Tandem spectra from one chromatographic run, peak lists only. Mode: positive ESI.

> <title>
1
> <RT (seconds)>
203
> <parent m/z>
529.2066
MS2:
91.0377 106
107.0367 149
140.0723 105
146.0491 247
158.0744 133
197.1211 105
247.0942 138
248.1013 172
263.1100 128
265.1274 387
277.1273 421
277.1569 108
321.0365 130
321.1187 999
322.1201 404
338.1451 302
395.1715 160
423.1901 102

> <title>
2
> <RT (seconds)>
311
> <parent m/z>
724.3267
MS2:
239.7948 72
276.8659 79
283.0175 150
331.1848 69
335.2125 69
347.1001 69
365.1183 69
399.2443 72
401.2328 79
427.0618 559
428.0622 109
429.0649 74
445.0714 999
446.0734 90
472.8890 70
522.2569 70
591.0497 67
724.3317 133

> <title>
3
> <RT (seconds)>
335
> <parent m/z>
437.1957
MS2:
93.0596 684
118.0170 971
119.0820 712
149.0054 712
169.0022 697
169.0927 821
171.0292 780
187.0735 712
189.0309 807
198.1245 697
204.9254 739
211.0288 794
211.0519 697
213.1161 999
218.0664 821
261.0622 697
295.0701 766
380.1893 971

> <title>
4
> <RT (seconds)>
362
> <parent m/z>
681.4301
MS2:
136.0710 153
169.0927 105
173.1233 119
216.8821 124
267.7012 132
307.1949 106
343.1421 112
343.1898 375
345.1994 433
346.2027 115
359.2157 999
360.2191 353
399.1728 112
489.2515 115
496.2675 106
510.4226 112
551.0865 114
607.0073 106

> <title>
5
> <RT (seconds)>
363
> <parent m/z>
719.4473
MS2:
95.0397 88
163.1434 100
272.2937 97
287.1169 94
306.8466 91
317.0669 88
339.1693 98
359.2149 387
361.2282 107
383.2168 999
384.2141 289
385.1940 104
385.2354 178
386.2014 119
403.2220 92
406.1973 134
589.2049 98
688.2196 88

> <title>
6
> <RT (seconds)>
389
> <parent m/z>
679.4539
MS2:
121.0906 106
137.0908 63
212.1225 71
221.1744 77
277.2101 61
295.1452 59
305.2086 61
315.1875 87
317.2056 164
337.1044 72
385.2228 61
387.2071 104
387.2485 999
388.2534 190
389.2300 198
389.3210 69
538.1068 62
565.2313 60

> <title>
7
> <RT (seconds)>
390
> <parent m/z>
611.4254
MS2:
127.9652 43
155.1736 49
159.1085 55
177.1035 50
195.1435 46
242.9791 45
249.1878 53
259.1674 42
268.2154 42
269.1342 45
279.2227 50
315.1879 180
317.2039 999
317.2758 54
318.2093 180
319.2112 45
337.0931 52
371.1711 78

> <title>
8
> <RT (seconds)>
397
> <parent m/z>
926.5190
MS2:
104.0959 180
315.1662 93
385.1678 85
427.1385 93
446.2670 146
462.1235 85
482.3591 513
483.1198 140
483.3576 339
483.4003 101
504.3422 999
505.3447 239
506.3405 149
506.3701 93
597.2531 84
922.0049 376
922.9933 223
924.3688 109

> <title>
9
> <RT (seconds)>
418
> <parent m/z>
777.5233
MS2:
123.1028 111
184.0663 143
321.1221 98
371.1506 110
371.3383 141
390.2591 126
393.1351 134
393.2376 999
394.2349 459
394.2805 121
407.2374 100
409.1795 108
409.2100 191
409.2388 104
411.0837 102
411.2430 717
412.2456 310
446.1777 108

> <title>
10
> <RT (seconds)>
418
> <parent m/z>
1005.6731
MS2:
269.0853 125
285.7477 110
319.2227 94
349.2729 121
349.3116 110
371.2523 208
372.2567 104
389.2609 999
390.2666 152
405.2164 108
501.2440 98
639.3137 100
639.4031 137
639.4796 115
640.3990 235
640.4479 104
654.4353 110
667.2615 102

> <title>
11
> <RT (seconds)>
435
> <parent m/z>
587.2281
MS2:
147.0756 118
195.1117 101
209.1364 101
213.1196 170
233.1376 112
283.1501 132
393.1243 106
411.8752 100
482.2061 209
483.2136 179
500.2133 177
511.2137 227
514.2077 101
527.2073 118
528.2193 165
543.2359 182
544.2472 148
587.2275 999

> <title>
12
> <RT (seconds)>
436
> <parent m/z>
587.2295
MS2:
223.1158 94
232.0705 84
255.2086 84
340.9849 88
412.1859 102
456.2295 99
474.1707 85
481.1960 112
483.2119 206
484.2141 190
499.2047 126
500.2184 92
511.2105 125
512.2106 119
527.2108 231
541.2811 97
543.2377 278
587.2319 999

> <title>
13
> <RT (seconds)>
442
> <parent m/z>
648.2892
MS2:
104.0925 245
104.1100 100
164.9083 91
187.1013 89
341.1713 147
342.1797 112
342.2505 110
343.1842 128
345.1566 94
347.1935 999
348.1982 229
391.2033 88
406.1184 92
473.2188 98
473.2976 645
474.2954 190
532.3702 156
533.3715 171

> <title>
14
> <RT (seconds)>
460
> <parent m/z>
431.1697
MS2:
103.0376 128
114.0809 121
119.0757 180
119.9930 161
137.0911 135
151.1415 118
171.1076 97
187.1419 125
209.0356 159
223.1156 102
230.0005 133
233.1314 85
267.1231 83
341.2122 102
371.1934 83
373.2093 999
374.2103 225
375.2103 104

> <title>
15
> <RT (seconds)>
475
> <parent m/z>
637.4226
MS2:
183.8171 84
226.0708 80
295.1630 177
296.1813 80
309.1850 135
316.1829 86
349.1857 99
479.1564 85
498.3164 88
545.3611 84
559.2327 188
560.2407 95
587.2250 92
605.3853 103
619.2512 122
619.4171 86
632.5021 83
637.4229 999

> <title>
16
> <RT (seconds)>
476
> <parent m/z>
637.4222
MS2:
166.0358 118
224.0281 140
248.9936 118
261.1397 131
295.1643 131
337.1009 145
371.7833 196
409.1199 122
449.3120 136
473.1836 125
545.3439 189
559.2333 211
560.2344 131
569.1570 127
587.2324 165
619.2535 189
620.2602 214
637.4200 999

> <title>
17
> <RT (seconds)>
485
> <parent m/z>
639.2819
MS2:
135.0505 128
207.1288 122
303.9396 126
399.8372 122
479.2547 130
480.2325 130
493.2973 163
500.4786 226
518.4899 205
535.2761 189
535.3174 122
537.2534 185
551.2682 132
552.2758 999
553.2734 201
579.2651 268
580.2566 206
639.2830 555

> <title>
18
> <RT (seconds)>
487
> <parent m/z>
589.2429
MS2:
148.0389 54
187.1092 62
191.0536 57
196.8648 53
232.0550 62
254.0631 69
268.0367 51
385.1713 56
447.2138 98
460.3214 52
467.2307 68
484.2699 58
485.2283 98
529.2155 120
530.2275 147
531.2360 106
533.2507 215
589.2433 999

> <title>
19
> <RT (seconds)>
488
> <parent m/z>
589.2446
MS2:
133.0893 75
181.0972 52
196.8707 56
200.9697 58
262.2398 57
368.2888 67
371.1593 57
485.2397 90
485.2816 59
529.2186 289
530.1561 77
530.2318 102
531.2376 132
533.2698 61
561.2373 95
562.2644 57
569.2147 61
589.2417 999

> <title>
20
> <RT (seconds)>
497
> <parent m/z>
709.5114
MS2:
82.9330 83
139.0979 98
256.8079 71
335.1911 74
343.1867 74
349.2565 86
357.1992 83
363.7588 86
369.2770 97
377.2411 999
378.2444 394
379.2471 187
379.2796 83
460.1339 97
481.2650 91
519.2613 183
529.2357 82
549.0685 83

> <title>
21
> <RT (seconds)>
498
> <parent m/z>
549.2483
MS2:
265.0800 142
279.1168 142
352.2610 136
379.1597 127
449.2263 138
461.1961 181
476.2205 590
477.2682 142
478.2645 130
489.2250 175
490.2332 232
503.2457 347
504.2379 312
505.2523 245
521.2526 212
522.2604 154
547.3372 132
549.2507 999

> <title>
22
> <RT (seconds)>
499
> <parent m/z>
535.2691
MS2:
135.0712 90
188.0186 77
197.0741 76
209.0643 68
369.2924 79
381.1442 78
429.3679 74
447.2105 100
450.7375 81
462.2343 72
497.2852 80
506.2240 74
507.2705 235
516.2423 85
519.2683 76
533.2520 89
533.3704 69
535.2683 999

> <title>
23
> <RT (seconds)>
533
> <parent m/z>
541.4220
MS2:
92.0442 97
184.8851 81
187.0740 87
211.0352 100
266.1235 88
283.2772 76
293.2400 76
311.2927 90
326.7400 109
384.6920 75
455.2818 97
461.2548 133
481.2393 109
483.2736 87
497.3863 159
539.2894 79
539.5895 97
541.4242 999

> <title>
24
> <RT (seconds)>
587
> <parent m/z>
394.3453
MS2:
134.0870 483
136.0809 65
171.1029 64
184.8831 115
191.0296 68
197.0859 61
200.1706 63
213.1259 64
225.0804 68
244.1129 70
246.1512 61
250.1502 74
252.9973 82
277.1021 67
322.2523 160
323.2537 100
336.2595 69
394.3448 999

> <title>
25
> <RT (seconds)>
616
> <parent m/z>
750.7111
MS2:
131.0217 161
196.8733 163
254.8209 229
370.7402 256
372.7363 305
374.7294 584
376.7286 226
425.7486 157
426.7686 180
427.7449 155
428.7031 320
429.7326 152
430.6940 999
432.6915 863
483.6991 180
486.6555 169
488.6535 305
512.6039 148

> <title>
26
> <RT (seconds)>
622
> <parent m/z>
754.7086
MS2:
196.8585 206
254.8206 218
256.8138 194
276.2652 473
374.7313 346
380.7180 237
428.6954 277
430.6950 549
432.6905 999
434.6905 339
436.6917 241
471.2191 189
485.6905 239
486.6555 521
488.6523 724
490.6522 521
544.6138 211
546.6214 178

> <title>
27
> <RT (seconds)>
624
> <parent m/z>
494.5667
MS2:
107.0702 147
121.0561 144
167.0418 135
176.0237 122
196.8568 129
204.0506 135
220.9566 131
247.0468 122
255.0532 124
300.2120 142
309.0943 120
310.3222 120
363.1708 124
425.2676 133
447.2969 142
480.9782 122
491.4805 126
494.5666 999

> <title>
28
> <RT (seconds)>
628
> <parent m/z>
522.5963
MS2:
82.9295 123
147.0031 212
223.0118 127
233.0181 127
251.1252 145
254.0507 123
254.2794 120
282.3144 120
294.1462 145
312.1139 140
315.1803 145
337.1012 136
404.1857 134
408.2563 134
430.2253 123
463.2438 129
479.2180 132
522.5931 999

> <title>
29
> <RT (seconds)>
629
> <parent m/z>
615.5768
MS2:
80.9355 161
123.1075 124
131.0627 145
151.0023 136
167.0955 124
182.9666 143
198.8544 143
224.0461 152
233.0191 161
254.8200 241
256.8099 150
260.8091 126
272.1107 143
519.6173 152
613.2590 131
613.4527 133
613.5249 129
615.5792 999

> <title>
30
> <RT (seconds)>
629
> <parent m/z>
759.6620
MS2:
196.8577 283
254.8167 252
256.8177 263
258.8129 230
370.7351 339
372.7391 221
374.7272 230
428.6953 409
430.6907 378
432.6918 336
434.6890 504
486.6579 420
488.6530 540
490.6545 999
546.6089 294
548.6083 512
550.6127 300
587.5401 316

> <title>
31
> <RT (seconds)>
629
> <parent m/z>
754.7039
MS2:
129.0472 152
225.0977 164
254.8181 261
256.8148 170
314.7780 204
370.7447 218
372.7338 303
374.7403 176
376.7336 160
378.7327 178
430.6918 180
432.6952 823
434.6945 340
436.6823 154
483.7177 210
486.6524 192
487.6923 239
488.6527 999

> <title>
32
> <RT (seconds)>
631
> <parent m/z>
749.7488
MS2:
254.8179 256
258.8087 164
260.8081 156
369.7724 178
370.7433 171
372.7353 532
374.7306 672
376.7278 281
425.7368 164
427.7345 269
428.6981 352
429.7299 307
430.6992 999
432.6890 699
482.7381 145
486.6576 154
488.6544 173
538.7000 147

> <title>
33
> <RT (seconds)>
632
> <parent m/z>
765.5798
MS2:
194.1021 236
229.1179 204
254.8203 511
256.8181 257
258.8117 315
312.7779 257
314.7742 225
370.7457 307
430.7003 564
432.6938 347
434.6857 249
488.6535 469
546.6134 400
548.6072 220
550.6032 999
552.6057 268
604.5710 337
606.5682 416

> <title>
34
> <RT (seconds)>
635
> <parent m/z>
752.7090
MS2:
196.8566 204
254.8162 206
256.8188 236
370.7329 391
372.7361 208
376.7250 264
425.7318 171
428.6907 269
429.7293 400
430.6938 653
432.6973 999
434.6876 531
483.6910 173
485.6983 234
486.6579 470
488.6533 475
489.7450 166
538.6984 166

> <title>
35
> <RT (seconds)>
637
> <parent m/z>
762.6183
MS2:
256.8136 191
372.7443 149
374.7246 205
406.1934 167
430.6859 167
432.6926 242
434.6888 205
490.6533 417
544.6252 161
546.6182 438
548.6115 999
550.6060 767
552.5995 315
587.5452 232
601.6010 155
604.5656 582
605.6109 193
606.5677 260

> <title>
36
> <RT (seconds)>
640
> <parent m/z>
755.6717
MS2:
190.1813 172
254.8195 444
256.8163 517
374.7393 360
376.7513 292
378.7331 181
430.6992 435
432.6943 906
434.6908 550
484.7349 174
485.6933 362
486.6559 374
487.6827 222
487.7086 199
488.6570 999
490.6526 768
544.6054 197
546.6228 546

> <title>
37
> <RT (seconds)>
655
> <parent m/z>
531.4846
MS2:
80.9335 81
103.9941 174
109.0891 77
113.0827 78
115.9869 90
183.0925 83
193.0009 81
193.0728 93
196.8496 78
236.1546 73
241.1109 78
320.0435 86
328.3796 99
337.1039 80
378.1184 80
485.3458 80
529.3657 97
531.4828 999

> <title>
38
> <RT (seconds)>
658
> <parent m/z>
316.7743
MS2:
80.9337 611
82.9313 419
138.9011 450
150.0511 376
175.0884 389
190.1043 364
191.0951 351
198.8582 999
200.8530 407
214.1161 419
215.0567 376
229.1099 438
238.1022 426
257.1154 579
259.1264 345
272.1468 382
300.1325 432
315.1834 537

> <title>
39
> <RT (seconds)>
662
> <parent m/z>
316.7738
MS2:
80.9339 474
138.8982 550
140.8954 474
149.0503 500
159.0917 517
195.0538 457
203.0978 593
213.1054 483
219.1197 491
232.1123 508
233.8550 474
251.1226 500
256.1126 669
299.0941 466
299.1490 669
303.1334 500
314.1654 457
315.1702 999

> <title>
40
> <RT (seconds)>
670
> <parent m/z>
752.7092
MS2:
196.8636 265
222.0896 214
254.8187 560
256.8146 728
312.7746 260
372.7334 579
374.7302 414
389.7813 214
428.7035 471
429.7365 206
430.6960 999
431.7250 219
432.6907 582
434.6881 474
485.7009 281
486.6533 214
488.6529 863
663.4509 244

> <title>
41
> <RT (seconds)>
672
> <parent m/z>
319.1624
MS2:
83.0435 148
98.9084 107
107.0495 94
151.9344 122
158.8606 103
163.0777 92
173.0817 109
213.1072 435
213.1397 232
216.0840 105
216.1132 114
236.0927 114
236.1337 101
237.1092 199
249.1292 122
261.1109 88
303.1290 169
319.1619 999

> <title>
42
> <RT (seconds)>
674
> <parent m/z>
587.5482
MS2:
123.0349 128
123.1032 100
147.0082 90
196.8524 88
198.8589 139
210.0402 99
226.9509 107
234.0371 110
237.1432 96
269.9412 91
305.0569 85
330.1953 100
333.0080 107
336.2480 93
347.1835 85
419.2018 114
542.0724 85
587.5465 999

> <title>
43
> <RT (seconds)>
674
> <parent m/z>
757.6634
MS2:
198.8631 315
254.8203 230
258.8128 235
370.7376 267
372.7361 432
374.7307 387
428.6963 247
430.6933 300
432.6915 730
434.6900 346
436.6822 331
485.7010 226
486.6534 257
488.6531 886
489.6974 235
490.6540 999
492.6516 963
494.6535 226

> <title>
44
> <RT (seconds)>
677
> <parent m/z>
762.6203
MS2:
254.8201 431
256.8150 254
316.7629 317
372.7343 371
374.7345 257
376.7385 215
428.6972 381
430.6939 488
432.6902 301
486.6524 519
488.6516 478
490.6510 519
492.6509 649
544.6176 254
546.6147 446
548.6085 999
550.6044 470
552.6129 366

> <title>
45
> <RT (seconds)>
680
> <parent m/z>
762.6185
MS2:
198.8588 293
233.0212 300
254.8186 611
256.8142 354
316.7723 354
318.7731 244
374.7336 302
428.6954 553
430.6983 388
432.6914 614
486.6564 412
490.6515 999
492.6509 510
544.6115 385
546.6138 516
548.6138 724
550.6127 486
604.5759 358

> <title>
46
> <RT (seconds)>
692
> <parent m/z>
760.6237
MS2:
254.8192 277
256.8150 288
258.8108 316
312.7831 305
372.7332 485
374.7317 372
376.7328 296
430.6960 517
432.6900 367
434.6877 288
488.6547 488
490.6545 660
492.6510 999
545.6537 265
546.6083 801
548.6122 618
550.6068 531
552.5998 356

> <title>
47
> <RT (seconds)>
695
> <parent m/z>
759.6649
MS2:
198.8579 244
254.8188 301
256.8156 531
258.8145 241
360.8234 271
374.7314 394
376.7352 237
428.6981 438
430.6958 999
432.6975 585
434.6935 454
444.7487 271
488.6577 768
490.6520 839
544.6215 294
546.6118 712
548.6129 748
550.6018 324

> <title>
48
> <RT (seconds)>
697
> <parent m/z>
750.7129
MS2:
159.1239 183
314.7675 271
370.7336 244
372.7321 631
374.7346 521
376.7383 287
402.9597 223
427.7382 239
428.6978 408
429.7363 465
430.6947 999
432.6898 545
434.6786 244
481.7107 185
486.6568 360
488.6509 475
510.5735 236
512.5605 376

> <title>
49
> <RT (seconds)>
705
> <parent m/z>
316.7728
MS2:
82.9312 999
89.9145 675
112.1504 447
162.0992 464
172.1101 421
192.0690 552
195.0865 500
198.8586 552
213.1041 421
221.1009 473
237.1153 938
256.1163 885
272.1466 605
273.1641 447
277.1475 508
296.0414 543
300.1460 464
315.1765 447

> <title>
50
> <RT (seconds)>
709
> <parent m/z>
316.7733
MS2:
89.0532 551
97.0644 504
105.0248 532
140.8964 588
148.0681 681
170.2012 504
173.0739 570
173.0948 495
187.1093 523
196.8593 588
200.0744 579
202.8480 532
213.1029 999
221.1099 495
231.1385 607
256.1164 868
293.7269 495
315.1827 654

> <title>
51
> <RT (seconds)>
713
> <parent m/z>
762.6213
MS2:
87.0292 172
196.8583 215
254.8170 640
256.8166 390
258.8119 301
374.7360 245
430.6953 291
432.6973 435
434.6910 258
436.6874 364
488.6556 359
490.6501 339
546.6133 384
548.6156 999
550.6125 604
552.5954 263
604.5674 258
606.5690 268

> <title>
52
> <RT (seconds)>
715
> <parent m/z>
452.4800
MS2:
80.9328 95
96.9078 117
118.0951 142
132.9816 117
168.0401 148
200.1944 243
201.1981 99
211.1364 138
221.1042 99
228.2268 299
242.8342 93
256.1146 105
257.2675 103
269.1350 119
277.0287 99
305.0741 91
309.2301 105
452.4780 999

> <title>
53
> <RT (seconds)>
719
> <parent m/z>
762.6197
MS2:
123.1096 209
314.7767 224
374.7325 199
430.6969 231
432.6919 234
488.6521 405
492.6536 214
544.6292 252
545.6520 206
546.6150 400
547.6501 191
548.6136 999
550.6057 420
552.6062 342
601.6234 242
602.5851 226
604.5697 710
606.5682 393

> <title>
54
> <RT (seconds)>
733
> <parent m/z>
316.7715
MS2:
80.9352 651
82.9301 618
138.8983 651
142.8885 662
148.0990 606
149.0622 584
170.0555 595
190.1063 618
198.8496 561
213.1046 752
218.0515 561
222.8715 819
234.0908 662
235.2083 561
254.0941 662
256.1139 999
273.1765 741
315.1262 719

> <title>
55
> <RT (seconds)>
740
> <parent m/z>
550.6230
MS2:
80.9350 248
142.8894 177
191.0598 94
200.8546 107
233.0160 132
254.0418 98
263.1296 98
298.3581 128
311.8864 96
314.7772 126
374.7379 107
377.1623 105
404.2505 109
467.2581 102
511.3819 117
513.3933 96
548.6186 98
550.6292 999

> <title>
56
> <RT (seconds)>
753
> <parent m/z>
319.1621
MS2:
80.9334 120
110.9219 126
152.0443 88
203.2100 50
212.0975 115
213.1068 100
225.1268 75
230.0722 105
236.1018 98
237.1014 123
238.1075 66
261.1109 73
263.1155 78
279.1127 86
300.8965 91
302.1219 76
303.1732 68
319.1636 999

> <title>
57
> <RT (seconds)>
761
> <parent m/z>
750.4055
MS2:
196.8577 143
219.9082 143
254.8226 280
256.8200 207
372.7407 201
425.7339 225
427.7390 201
429.7338 315
430.6927 481
432.6906 300
485.6949 152
488.6563 214
510.5479 168
709.3821 999
709.4565 183
710.3802 284
711.3802 838
712.3785 346

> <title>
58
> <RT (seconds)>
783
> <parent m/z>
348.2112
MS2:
83.0470 114
103.9941 116
107.9604 114
124.0741 124
165.1019 126
166.1034 207
167.0746 128
174.1056 130
189.1078 247
190.1066 183
206.1335 999
207.1156 239
230.1287 130
232.1213 144
233.0247 126
235.1019 134
248.1486 345
275.1815 118

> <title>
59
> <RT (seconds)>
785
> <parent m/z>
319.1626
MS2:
80.9478 59
107.0472 65
124.0997 63
138.0679 57
211.0831 70
212.0985 120
213.1077 436
222.0808 57
222.8926 54
236.1016 98
237.1077 160
238.1064 83
261.1053 133
270.2638 55
278.1343 65
281.1559 54
285.8183 68
319.1629 999

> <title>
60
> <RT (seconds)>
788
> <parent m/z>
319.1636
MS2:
104.0329 93
107.0501 106
127.0876 92
150.9803 115
159.0813 89
177.0906 92
189.1024 92
213.1087 621
214.1097 228
215.0909 96
236.0962 196
237.1063 146
238.1020 127
261.1021 106
262.1047 113
278.1385 154
303.1315 99
319.1615 999

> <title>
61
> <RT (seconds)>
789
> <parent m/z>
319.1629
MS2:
110.0528 113
130.0518 104
147.0778 118
149.0639 111
160.0756 104
178.0839 104
192.1020 109
213.1092 602
215.0886 118
220.0794 106
230.1541 104
235.0951 106
237.1082 568
238.0987 210
270.1073 106
277.1264 109
278.1325 187
319.1667 999

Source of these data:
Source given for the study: Porites
Instrument: maXis
Method: maXis QTOF
Dataset: Coral Interface Metabolomics
MassIVE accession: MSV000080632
